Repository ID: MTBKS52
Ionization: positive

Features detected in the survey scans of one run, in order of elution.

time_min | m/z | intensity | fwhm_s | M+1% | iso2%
10.60 | 243.880 | 1.2e1 | 6 | - | -
10.61 | 795.185 | 1.3e1 | 3 | - | -
10.61 | 412.201 | 1.1e1 | 4 | - | -
10.62 | 728.270 | 1.4e1 | 6 | - | -
10.63 | 732.273 | 3.8e1 | 6 | - | -
10.63 | 111.518 | 2.5e1 | 36 | - | -
10.64 | 141.960 | 6.5e1 | 10 | - | -
10.65 | 701.353 | 6.9e1 | 8 | - | -
10.65 | 142.982 | 1.5e1 | 2 | - | -
10.65 | 258.888 | 1.5e1 | 3 | - | -
10.65 | 734.262 | 1.4e1 | 4 | - | -
10.66 | 660.351 | 1.3e1 | 4 | - | -
10.66 | 114.965 | 1.1e1 | 6 | - | -
10.66 | 705.316 | 5.2e1 | 15 | - | -
10.66 | 733.280 | 3.7e1 | 9 | - | -
10.66 | 704.320 | 3.7e1 | 6 | - | -
10.66 | 366.144 | 3.6e1 | 6 | - | -
10.67 | 368.141 | 3.8e1 | 14 | - | -
10.67 | 569.237 | 2.3e1 | 6 | - | -
10.67 | 706.818 | 2.3e1 | 12 | - | -
10.67 | 715.317 | 1.2e1 | 3 | - | -
10.67 | 624.151 | 1.2e1 | 5 | - | -
10.67 | 731.769 | 1.1e1 | 7 | - | -
10.68 | 335.255 | 4.6e1 | 17 | - | -
10.68 | 184.978 | 3.2e1 | 4 | - | -
10.68 | 115.962 | 2.6e1 | 10 | - | -
10.69 | 367.643 | 4.1e1 | 6 | - | -
10.69 | 704.827 | 2.5e1 | 9 | - | -
10.69 | 779.288 | 1.6e1 | 5 | - | -
10.69 | 741.260 | 1.3e1 | 3 | - | -
10.70 | 702.325 | 1.8e1 | 3 | - | -
10.71 | 570.222 | 1.1e1 | 3 | - | -
10.71 | 366.137 | 3.0e1 | 5 | - | -
10.71 | 111.518 | 2.7e1 | 10 | - | -
10.73 | 477.269 | 7.1e1 | 12 | - | -
10.76 | 158.002 | 1.4e1 | 9 | - | -
10.77 | 141.962 | 7.0e1 | 7 | - | -
10.77 | 184.980 | 3.3e1 | 4 | - | -
10.77 | 153.975 | 1.1e1 | 3 | - | -
10.77 | 617.228 | 2.2e1 | 5 | - | -
